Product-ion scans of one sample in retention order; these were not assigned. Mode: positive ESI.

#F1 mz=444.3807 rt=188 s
59.0626 4
100.1157 27
165.0950 5
310.2168 100
315.1769 26
323.2231 35
324.2099 7
324.2312 68
381.3790 4
384.2476 28
427.3063 6
427.3287 7

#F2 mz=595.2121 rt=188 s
59.0616 5
406.3748 23
412.8835 9
475.3018 6
477.3951 10
535.3343 10
542.4733 26
559.4589 3
559.4872 7
560.4631 100
560.4879 37
577.3704 4
577.4999 35
578.4778 37
578.4960 51

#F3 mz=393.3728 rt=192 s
69.0759 5
83.0937 4
97.1025 3
109.1032 7
123.1139 5
125.1369 4
133.1019 7
149.0232 45
150.0281 45
151.0273 15
167.0333 15
168.0350 10
179.1428 7
249.2106 5
279.1640 5
281.1733 11
334.1981 6
352.3091 100

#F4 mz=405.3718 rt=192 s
95.0859 3
145.0987 2
253.2531 3
307.2576 2
321.2811 2
323.2230 22
327.2910 20
335.3008 4
345.2013 3
345.2133 8
345.3001 13
387.3431 5
405.3705 100

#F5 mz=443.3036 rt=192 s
309.2086 33
323.2246 100
383.2483 17
383.2824 3

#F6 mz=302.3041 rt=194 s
59.0650 2
88.1234 9
140.9083 7
163.0778 16
190.0102 13
267.2108 25
267.2281 73
284.1700 15
285.1666 36
285.3048 21
302.3018 100

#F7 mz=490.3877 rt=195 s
83.0865 4
95.0956 7
100.1122 100
100.1328 14
300.1757 4
310.2444 20
310.2655 4
313.2785 4
370.2689 40
414.3237 19
414.3596 61
429.3391 10
430.3326 5
473.3414 10

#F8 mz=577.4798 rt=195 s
263.2362 3
265.2111 5
279.2322 2
321.2895 2
391.3650 6
405.3755 10
419.3906 7
435.3494 6
449.3669 9
463.3729 2
505.4445 4
517.3687 6
523.4566 5
541.4509 4
541.4823 5
559.4736 74
575.6530 3
577.4879 100

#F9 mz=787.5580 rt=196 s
309.2029 3
309.2123 24
383.2448 21
401.2560 15
443.2673 74
443.2878 3
443.3118 13
443.3391 24
503.1868 9
503.2858 5
653.5016 8
667.4918 5
667.5185 26
667.5515 23
727.4597 5
727.5217 39
727.5599 4
787.5584 100

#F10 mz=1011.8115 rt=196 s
309.2105 5
383.2259 7
401.2483 3
635.5055 2
667.5170 69
727.5566 5
929.6910 4
951.6391 8
951.6713 7
951.7134 4
951.7881 3
1011.8118 100

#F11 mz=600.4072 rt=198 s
104.1082 2
205.1501 2
219.1727 50
220.1773 77
221.1809 48
222.1824 16
415.2599 6
481.2272 2
527.3217 2
529.4744 2
540.2724 3
541.3190 6
541.3719 2
547.4974 2
547.5153 2
583.3892 12
600.4101 100

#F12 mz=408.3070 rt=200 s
71.0846 5
81.0191 11
149.0239 93
164.1045 10
167.0345 17
206.1500 10
220.1638 13
221.1741 63
249.1751 5
250.1773 100
261.1538 7
266.1674 20
266.1888 8
279.1573 17
294.1684 7
362.2985 21
391.2862 78
408.3112 58

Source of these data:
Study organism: Homo sapiens
Study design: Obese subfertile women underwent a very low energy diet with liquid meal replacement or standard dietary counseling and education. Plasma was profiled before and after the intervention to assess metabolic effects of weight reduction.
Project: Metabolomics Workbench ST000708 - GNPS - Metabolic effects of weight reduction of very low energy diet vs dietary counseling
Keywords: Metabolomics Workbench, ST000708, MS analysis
